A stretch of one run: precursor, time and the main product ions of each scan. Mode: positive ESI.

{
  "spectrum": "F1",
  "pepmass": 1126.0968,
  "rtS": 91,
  "mzs": [188.0493,189.0525,190.0466,205.0747,206.0789,243.0357,268.1212,291.0536,689.7043,922.0028],
  "intensities": [45.3,16.4,14.9,100.0,13.8,13.1,13.1,29.7,17.2,19.0]
}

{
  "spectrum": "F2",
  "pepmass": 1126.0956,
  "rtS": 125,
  "mzs": [188.0471,189.0521,197.0496,205.0756,206.0764,227.0600,370.1645,515.5892,878.7156,922.0040],
  "intensities": [100.0,9.8,9.4,60.3,22.1,8.7,8.5,9.0,9.2,13.4]
}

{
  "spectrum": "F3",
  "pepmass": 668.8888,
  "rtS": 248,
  "mzs": [120.0474,212.0819,217.1150,325.1721,385.1813,442.2576,443.2563,498.2680,597.3370,598.3341],
  "intensities": [46.0,100.0,76.6,56.4,62.9,79.3,70.4,47.8,78.9,71.6]
}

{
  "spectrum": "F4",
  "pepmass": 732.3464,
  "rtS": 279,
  "mzs": [110.0387,120.0489,184.0515,215.0773,276.1129,417.0753,459.1650,616.3716,659.3232,701.4370],
  "intensities": [19.7,19.7,100.0,20.5,19.7,19.4,20.2,24.0,36.1,19.9]
}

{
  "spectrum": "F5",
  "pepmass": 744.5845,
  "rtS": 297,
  "mzs": [86.0583,115.0079,175.0412,184.0499,185.0513,199.1586,259.0927,437.1830,438.1941,562.4411],
  "intensities": [9.3,6.7,6.2,100.0,13.0,7.8,6.4,10.9,7.8,6.1]
}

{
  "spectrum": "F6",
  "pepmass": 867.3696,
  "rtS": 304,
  "mzs": [123.0071,228.1155,419.3762,437.1843,438.1852,453.1595,454.1665,455.1579,457.2296,516.3011],
  "intensities": [3.7,3.9,3.9,16.2,7.8,100.0,27.1,6.8,3.6,6.4]
}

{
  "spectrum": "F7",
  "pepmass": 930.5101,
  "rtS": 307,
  "mzs": [104.0765,146.9523,184.0484,358.1629,457.2251,458.2334,516.3007,517.3017,518.3104,519.3163],
  "intensities": [4.8,5.4,6.6,4.8,22.2,4.7,100.0,38.9,10.6,4.8]
}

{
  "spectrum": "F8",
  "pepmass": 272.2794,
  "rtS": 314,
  "mzs": [79.0150,102.9072,136.9037,145.0364,159.1645,187.0353,213.0903,220.0152,230.1155,272.2786],
  "intensities": [18.9,15.5,35.9,13.5,15.1,14.2,12.9,14.8,13.1,100.0]
}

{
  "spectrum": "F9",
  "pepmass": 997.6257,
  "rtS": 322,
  "mzs": [184.0512,313.2625,496.3326,518.3141,520.3349,521.3295,542.3146,544.3323,545.3402,582.3007],
  "intensities": [46.6,25.8,19.1,23.4,48.5,24.2,76.4,100.0,50.5,23.1]
}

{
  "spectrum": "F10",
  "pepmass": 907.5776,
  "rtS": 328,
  "mzs": [184.0490,313.2609,314.2638,436.2754,437.2776,454.2847,455.2874,496.3305,497.3370,518.3138],
  "intensities": [13.1,37.9,12.3,23.4,5.9,100.0,38.3,24.5,6.7,7.2]
}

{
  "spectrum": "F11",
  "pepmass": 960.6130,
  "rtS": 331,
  "mzs": [339.2768,340.2808,341.2873,462.2826,480.3027,481.3071,496.3353,497.3395,518.3146,522.3510],
  "intensities": [100.0,25.4,4.9,3.1,36.0,13.0,13.3,3.5,3.3,5.2]
}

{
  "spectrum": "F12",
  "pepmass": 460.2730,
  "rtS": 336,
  "mzs": [111.0486,160.9733,161.0136,176.9697,184.0455,194.9806,337.2639,417.2308,418.2323,418.2985],
  "intensities": [11.2,10.2,12.1,59.4,22.5,14.5,13.7,100.0,41.6,12.0]
}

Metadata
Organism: Homo sapiens
Acquired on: maXis
Run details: material: sputum; method: C18 reversed-phase, positive ESI, maXis qTOF
Title: Cross Sectional CF Sputum Samples
